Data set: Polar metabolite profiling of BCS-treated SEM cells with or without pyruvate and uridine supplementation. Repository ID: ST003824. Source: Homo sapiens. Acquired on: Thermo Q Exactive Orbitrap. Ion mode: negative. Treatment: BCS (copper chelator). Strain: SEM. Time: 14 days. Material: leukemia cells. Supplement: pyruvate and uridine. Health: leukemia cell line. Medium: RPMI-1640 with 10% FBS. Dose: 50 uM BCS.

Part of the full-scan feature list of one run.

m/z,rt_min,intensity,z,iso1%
222.992,8.31,1.9e5,-,-
333.063,8.31,1.8e5,-,-
318.064,8.31,1.4e5,-,-
132.868,8.31,1.3e5,-,-
175.013,8.31,1.2e5,-,-
381.081,8.31,9.3e4,-,-
512.040,8.31,9.1e4,-,-
90.028,8.31,8.2e4,-,-
373.022,8.31,7.1e4,-,-
322.047,8.31,6.8e4,-,-
466.012,8.31,5.5e4,-,-
329.153,8.31,5.4e4,-,-
144.007,8.34,1.2e6,-,-
244.023,8.34,4.3e5,-,-
116.007,8.34,4.2e5,-,-
92.928,8.34,3.9e5,-,-
118.051,8.34,3.6e5,-,-
94.925,8.34,3.3e5,-,-
179.056,8.34,3.1e5,-,-
158.993,8.34,3.1e5,-,-
351.038,8.34,2.1e5,-,-
198.983,8.34,1.9e5,-,-
138.015,8.34,1.7e5,-,-
275.041,8.34,1.2e5,-,-
513.024,8.34,1.0e5,-,-
131.024,8.34,9.6e4,-,-
357.032,8.34,8.3e4,-,-
293.040,8.34,5.8e4,-,-
221.030,8.34,5.4e4,-,-
405.007,8.36,6.3e4,-,-
196.986,8.36,5.9e5,-,-
382.063,8.36,2.4e5,-,-
246.057,8.36,2.2e5,1,4
336.058,8.36,2.2e5,-,-
178.975,8.36,1.9e5,-,-
214.012,8.36,1.5e5,-,-
346.059,8.36,1.2e5,-,-
404.044,8.36,1.0e5,-,-
86.001,8.36,9.4e4,-,-
366.068,8.36,9.3e4,-,-
